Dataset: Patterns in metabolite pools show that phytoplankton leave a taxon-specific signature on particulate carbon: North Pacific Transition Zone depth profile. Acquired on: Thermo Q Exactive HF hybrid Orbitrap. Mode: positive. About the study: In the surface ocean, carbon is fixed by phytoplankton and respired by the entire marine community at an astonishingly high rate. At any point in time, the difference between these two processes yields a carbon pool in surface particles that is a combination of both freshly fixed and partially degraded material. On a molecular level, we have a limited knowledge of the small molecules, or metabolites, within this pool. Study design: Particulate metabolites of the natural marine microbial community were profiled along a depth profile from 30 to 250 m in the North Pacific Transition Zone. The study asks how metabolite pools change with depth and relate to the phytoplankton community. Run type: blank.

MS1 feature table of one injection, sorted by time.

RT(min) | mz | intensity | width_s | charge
10.95 | 214.943 | 1.4e5 | 8 | -
10.95 | 191.103 | 1.3e5 | 4 | -
10.95 | 216.940 | 1.3e5 | 6 | -
10.95 | 172.116 | 1.1e5 | 156 | -
10.95 | 174.088 | 1.1e5 | 11 | -
10.95 | 162.113 | 8.6e4 | 31 | -
10.95 | 289.140 | 7.2e4 | 11 | -
10.95 | 244.125 | 7.1e4 | 7 | -
10.95 | 233.872 | 5.9e4 | 6 | -
10.95 | 199.108 | 5.8e4 | 7 | -
10.95 | 164.082 | 5.8e4 | 25 | -
10.95 | 102.055 | 5.6e4 | 5 | -
10.95 | 100.051 | 5.2e4 | 5 | -
10.95 | 126.092 | 5.1e4 | 8 | -
10.95 | 181.108 | 4.9e4 | 69 | -
10.95 | 153.114 | 4.6e4 | 5 | -
10.95 | 120.091 | 4.4e4 | 66 | -
10.95 | 181.097 | 4.4e4 | 82 | -
10.95 | 211.097 | 4.2e4 | 13 | -
10.95 | 211.300 | 3.9e4 | 28 | -
10.95 | 128.107 | 3.7e4 | 10 | -
10.95 | 174.124 | 3.7e4 | 5 | -
10.95 | 185.092 | 3.7e4 | 8 | -
10.95 | 105.045 | 3.4e4 | 11 | -
10.95 | 104.082 | 3.4e4 | 8 | -
10.96 | 74.061 | 2.2e5 | 223 | -
10.96 | 186.100 | 2.2e5 | 11 | -
10.96 | 165.132 | 1.3e5 | 7 | -
10.96 | 349.995 | 9.7e4 | 7 | -
10.96 | 352.160 | 7.7e4 | 8 | -
10.96 | 127.050 | 7.5e4 | 40 | -
10.96 | 210.087 | 7.2e4 | 64 | -
10.96 | 177.010 | 6.8e4 | 5 | -
10.96 | 60.056 | 6.2e4 | 22 | -
10.96 | 124.040 | 6.2e4 | 46 | -
10.96 | 234.969 | 6.0e4 | 6 | -
10.96 | 228.123 | 5.4e4 | 100 | -
10.96 | 439.211 | 5.2e4 | 43 | -
10.96 | 425.122 | 4.8e4 | 4 | -
10.96 | 203.103 | 4.8e4 | 21 | -
10.96 | 121.975 | 4.8e4 | 10 | -
10.96 | 191.128 | 4.8e4 | 22 | -
10.96 | 129.077 | 4.6e4 | 145 | -
10.96 | 149.071 | 4.2e4 | 11 | -
10.96 | 89.035 | 4.1e4 | 41 | -
10.96 | 244.119 | 4.1e4 | 19 | -
10.96 | 114.055 | 3.5e4 | 25 | -
10.96 | 197.092 | 3.4e4 | 5 | -
10.96 | 112.040 | 3.4e4 | 7 | -
10.97 | 203.053 | 8.0e4 | 10 | -
10.97 | 813.142 | 6.6e4 | 16 | -
10.97 | 232.119 | 5.0e4 | 66 | -
10.97 | 227.102 | 4.4e4 | 8 | -
10.97 | 147.100 | 3.7e4 | 11 | -
10.97 | 156.113 | 3.4e4 | 8 | -
10.97 | 138.907 | 3.2e4 | 7 | -
10.99 | 129.066 | 1.8e5 | 7 | -
10.99 | 231.134 | 1.6e5 | 76 | -
10.99 | 82.946 | 1.4e5 | 12 | -
10.99 | 503.124 | 7.0e4 | 8 | -
10.99 | 127.062 | 6.6e4 | 131 | -
10.99 | 163.098 | 6.6e4 | 55 | -
10.99 | 327.045 | 5.5e4 | 9 | -
10.99 | 135.067 | 5.2e4 | 75 | -
10.99 | 126.895 | 4.7e4 | 6 | -
10.99 | 141.102 | 4.0e4 | 31 | -
10.99 | 152.071 | 3.9e4 | 13 | -
10.99 | 121.076 | 3.6e4 | 32 | -
10.99 | 137.043 | 3.5e4 | 9 | -
10.99 | 175.108 | 3.3e4 | 8 | -
11.00 | 406.153 | 2.3e5 | 10 | 1
11.00 | 131.082 | 1.4e5 | 21 | -
11.00 | 294.032 | 1.1e5 | 9 | -
11.00 | 149.082 | 8.1e4 | 30 | -
11.00 | 247.167 | 7.2e4 | 86 | -
11.00 | 284.160 | 6.5e4 | 16 | -
11.00 | 447.692 | 6.4e4 | 23 | -
11.00 | 285.030 | 5.8e4 | 98 | -
11.00 | 308.001 | 5.6e4 | 14 | -
11.00 | 254.101 | 5.2e4 | 6 | -
11.00 | 100.051 | 5.2e4 | 15 | -
11.00 | 147.076 | 4.7e4 | 16 | -
11.00 | 249.050 | 4.6e4 | 6 | -
11.00 | 153.066 | 4.1e4 | 6 | -
11.00 | 196.145 | 3.8e4 | 9 | -
11.00 | 126.055 | 3.8e4 | 14 | -
11.00 | 118.061 | 3.8e4 | 12 | -
11.02 | 168.069 | 1.8e5 | 126 | -
11.02 | 423.183 | 1.7e5 | 50 | -
11.02 | 99.092 | 1.3e5 | 41 | -
11.02 | 201.038 | 1.2e5 | 10 | -
11.02 | 134.100 | 1.1e5 | 7 | -
11.02 | 213.074 | 8.5e4 | 6 | -
11.02 | 94.042 | 8.0e4 | 14 | -
11.02 | 137.071 | 7.8e4 | 21 | -
11.02 | 153.077 | 7.6e4 | 111 | -
11.02 | 340.035 | 7.3e4 | 6 | -
11.02 | 144.102 | 7.0e4 | 56 | -
11.02 | 227.510 | 5.8e4 | 14 | -
11.02 | 405.200 | 5.3e4 | 13 | -
